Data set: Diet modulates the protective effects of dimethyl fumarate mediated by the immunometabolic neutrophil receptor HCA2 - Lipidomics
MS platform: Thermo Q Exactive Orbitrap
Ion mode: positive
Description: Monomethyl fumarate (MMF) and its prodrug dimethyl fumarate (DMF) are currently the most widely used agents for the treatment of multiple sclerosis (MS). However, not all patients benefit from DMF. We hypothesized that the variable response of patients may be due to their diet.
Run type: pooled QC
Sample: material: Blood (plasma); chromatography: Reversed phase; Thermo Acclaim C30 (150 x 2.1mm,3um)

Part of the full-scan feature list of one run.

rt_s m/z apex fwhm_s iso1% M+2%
1346 841.8003 3.5e5 13 - -
1346 1578.4727 2.5e5 17 - -
1349 920.9051 7.1e6 13 65 22
1349 621.6210 5.7e6 12 47 -
1349 925.8602 5.3e6 10 65 21
1349 675.6662 6.9e5 10 48 -
1352 894.8904 3.7e6 9 63 20
1352 899.8452 3.6e6 9 62 -
1352 1016.9641 2.9e6 13 69 24
1352 649.6526 1.3e6 17 43 11
1352 1068.9960 8.3e5 15 78 -
1352 1320.1659 2.9e5 15 90 -
1352 876.8745 2.6e5 11 - -
1354 990.9489 4.6e6 10 72 26
1354 995.9040 1.6e6 10 65 24
1354 1095.0120 1.5e6 10 78 31
1354 1042.9800 1.3e6 13 75 -
1354 1021.9195 9.0e5 13 75 23
1354 1099.9676 5.0e5 8 85 -
1354 1047.9349 4.8e5 13 69 -
1355 965.9365 1.3e6 13 34 -
1355 969.8892 6.4e5 13 69 -
1355 316.1890 4.5e5 435 19 -
1357 939.8781 4.6e5 11 69 -
1357 934.9229 4.5e5 11 67 22
1359 1331.2594 2.3e6 9 106 54
1359 1336.2124 5.6e5 10 107 -
1359 1083.0138 4.7e5 10 76 -
1359 913.8633 4.0e5 9 71 -
1359 635.6380 3.7e5 11 40 -
1359 908.9076 3.1e5 9 76 28
1361 1004.9648 8.5e5 10 69 24
1361 1030.9808 5.6e5 15 71 -
1361 1056.9965 4.9e5 12 81 -
1361 1009.9206 2.9e5 10 70 28
1361 1121.0277 2.8e5 14 83 -
1363 974.9545 1.0e6 16 76 25
1363 979.9092 7.4e5 16 71 27
1363 1109.0288 6.1e5 9 82 -
1363 978.9488 5.9e5 13 53 19
1364 1000.9693 3.1e5 15 63 -
1366 948.9383 2.0e6 10 66 21
1366 953.8934 1.8e6 10 68 22
1366 675.6690 8.4e5 12 47 -
1366 1147.0443 2.7e5 10 92 -
1367 1097.0281 1.7e6 9 75 30
1368 1044.9966 1.8e6 12 73 28
1368 649.6534 1.5e6 9 47 11
1368 927.8773 1.5e6 10 63 21
1368 922.9224 1.2e6 10 71 25
1368 1049.9521 6.7e5 12 72 29
1368 1075.9673 6.3e5 12 70 27
1368 1101.9835 6.2e5 9 75 31
1370 1071.0124 1.5e6 12 74 29
1370 1023.9360 6.9e5 10 71 24
1370 677.6846 2.9e5 10 50 -
1371 1018.9810 1.8e6 10 71 26
1371 1123.0438 1.5e6 9 82 32
1371 1127.9986 5.6e5 9 83 31
1374 992.9647 7.0e5 11 69 25
1374 997.9204 2.4e5 12 66 25
1376 1059.0128 5.1e5 12 77 32
1377 1111.0446 6.5e5 8 79 33
1377 1085.0288 5.8e5 13 80 -
1377 1399.3226 3.5e5 8 116 65
1377 1116.0002 2.7e5 10 76 32
1379 1032.9972 3.5e5 13 67 26
1379 1089.9844 2.5e5 13 79 28
1386 1125.0597 1.6e6 9 83 34
1386 1073.0286 1.5e6 11 76 30
1386 1130.0147 6.8e5 9 76 34
1386 1077.9841 6.2e5 11 77 24
1386 976.9699 4.9e5 9 68 25
1386 981.9248 4.8e5 11 72 25
1388 1099.0442 1.6e6 14 81 34
1388 1103.9994 6.5e5 14 80 32
1388 677.6857 3.7e5 11 49 -
1389 1047.0123 8.0e5 11 78 28
1389 955.9083 5.0e5 9 63 22
1389 950.9540 3.9e5 9 65 24
1389 1051.9676 3.3e5 11 77 26
1391 1151.0748 3.5e5 11 78 -
1392 1020.9965 5.2e5 9 72 25
1394 1113.0600 3.8e5 14 82 35
1396 1087.0442 3.6e5 12 81 33
1403 1127.0760 1.0e6 13 84 34
1403 1132.0309 4.5e5 13 82 32
1406 1101.0600 1.1e6 10 81 34
1406 1106.0152 5.2e5 10 80 31
1407 1153.0910 3.9e5 10 82 36
1409 1075.0443 3.7e5 12 71 31
1426 1155.1077 2.9e5 11 83 35
1427 1129.0916 3.4e5 10 80 34
1501 695.5757 6.0e5 6 53 17
1501 671.5755 3.7e5 6 53 -
1501 666.6204 3.2e5 6 52 -
1523 1501.4224 3.9e5 12 121 67
1633 695.5749 4.1e5 6 47 -
1633 874.7873 2.6e5 6 - -
1675 695.5747 2.9e5 6 - -
1690 874.7802 1.3e7 5 57 -
1690 369.3490 9.8e6 6 29 -
1690 900.7948 8.0e6 6 54 -
1690 695.5693 7.9e6 6 52 15
1690 690.6143 7.7e6 5 52 -
1690 902.8102 6.6e6 6 57 -
1690 872.7653 6.4e6 5 59 -
1690 848.7649 4.9e6 6 58 -
1690 879.7355 3.7e6 6 58 -
1690 881.7506 3.6e6 6 54 -
1690 850.7792 3.3e6 6 51 -
1690 666.6142 2.8e6 6 - -
1690 671.5696 2.8e6 5 - -
1690 905.7506 2.2e6 6 61 -
1690 903.7363 2.0e6 7 - -
1690 877.7223 1.9e6 7 - -
1690 577.5155 1.8e6 6 - -
1690 822.7493 1.7e6 6 60 29
1690 907.7666 1.6e6 6 56 29
1690 853.7205 1.4e6 6 61 -
1690 603.5305 1.3e6 6 - -
1690 794.7184 1.2e6 6 - -
1690 820.7341 1.2e6 7 - -
1690 855.7355 9.4e5 6 - -
1690 834.7490 6.8e5 13 - -
1690 796.7329 6.2e5 7 - -
1690 786.5971 5.8e5 6 43 -
1690 656.5786 5.4e5 6 - -
1690 974.8120 5.1e5 6 44 -
1690 758.5664 4.8e5 6 41 -
1690 827.7052 4.6e5 6 - -
1690 799.6743 4.2e5 9 - -
1690 825.6900 3.5e5 7 - -
1690 493.4806 3.3e5 878 38 -
1690 760.5815 3.3e5 6 54 -
1690 954.8399 3.3e5 6 - -
1690 521.5121 3.1e5 878 - -
1690 693.6262 2.6e5 6 - -
1690 782.5656 2.6e5 6 - -
1690 788.6110 2.5e5 6 - -
1744 695.5744 2.5e5 5 50 -
1761 876.7984 4.1e6 6 55 23
1761 695.5720 3.9e6 6 49 -
1761 369.3503 3.5e6 6 27 -
1761 874.7832 3.5e6 6 60 -
1761 690.6167 2.5e6 6 52 -
1761 898.7834 2.4e6 6 53 -
1761 900.7986 2.3e6 6 57 -
1761 902.8145 2.0e6 6 62 -
1761 872.7680 2.0e6 6 68 -
1761 881.7545 1.7e6 6 56 20
1761 848.7680 1.6e6 6 54 -
1761 671.5720 1.5e6 7 - -
1761 879.7384 1.4e6 6 68 -
1761 903.7388 1.1e6 6 - -
1761 850.7825 1.0e6 6 51 -
1761 666.6167 1.0e6 7 - -
1761 877.7241 9.1e5 10 - -
1761 905.7549 8.8e5 6 57 -
1761 907.7697 8.0e5 6 63 -
1761 853.7237 6.8e5 6 - -
1761 901.7255 6.2e5 13 - -
1761 846.7523 6.2e5 7 - -
1761 577.5177 6.0e5 6 - -
1761 822.7518 5.1e5 6 52 -
1761 820.7369 4.9e5 6 52 -
1761 794.7214 4.6e5 6 - -
1761 603.5326 4.3e5 6 - -
1761 855.7387 4.1e5 6 - -
1761 786.5999 3.9e5 6 52 -
1761 830.8010 3.4e5 6 - -
1761 758.5687 3.2e5 6 44 -
1761 930.8452 3.1e5 11 - -
1761 495.9040 2.8e5 6 - -
2088 549.5432 2.5e5 875 - -
2155 492.4959 5.6e5 419 - -
2173 524.5223 4.5e5 440 - -
2175 464.4646 5.8e5 440 36 -
2176 608.6161 2.9e5 418 51 -
2183 552.5535 5.2e5 437 - -
2183 580.5848 3.6e5 432 - -
2185 520.5273 2.8e5 400 - -
2204 256.2991 8.9e5 9 18 -
2204 634.8748 8.6e5 9 9 -
2204 566.8875 8.5e5 9 9 -
2204 784.8651 8.0e5 9 7 -
2204 852.8526 8.0e5 9 11 -
2204 988.8274 7.9e5 9 13 -
2204 920.8402 7.6e5 9 11 -
2204 702.8624 7.2e5 9 11 -
2204 716.8779 7.2e5 9 13 -
2204 648.8905 7.1e5 9 10 -
2204 498.9000 6.8e5 9 8 -
2204 430.9127 6.6e5 9 6 -
2204 1056.8150 6.6e5 9 20 -
2204 770.8495 6.4e5 9 12 -
2204 580.9032 6.4e5 10 11 -
2204 906.8243 6.1e5 9 14 -
2204 444.9283 5.9e5 9 - -
2204 838.8369 5.8e5 9 14 -
2204 1124.8026 5.5e5 9 21 -
2204 512.9157 5.3e5 9 11 -
2204 974.8120 5.0e5 9 24 -
2204 1192.7899 4.6e5 9 26 -
2204 1042.7994 4.6e5 9 19 -
2204 866.8692 3.8e5 10 13 -
2204 1002.8441 3.8e5 9 - -
2204 934.8567 3.7e5 9 - -
2204 1070.8324 3.3e5 9 - -
2204 1110.7860 3.2e5 9 19 -
2204 509.8830 3.0e5 9 - -
2204 1260.7783 3.0e5 9 - -
2204 730.8938 2.9e5 10 - -
2204 1328.7627 2.8e5 9 - -
2204 594.9187 2.8e5 9 - -
2204 662.9061 2.6e5 10 - -
2204 798.8814 2.6e5 10 - -
2207 331.0445 4.8e5 8 - -
2207 353.0262 3.1e5 6 - -
2209 411.0936 2.4e5 12 - -
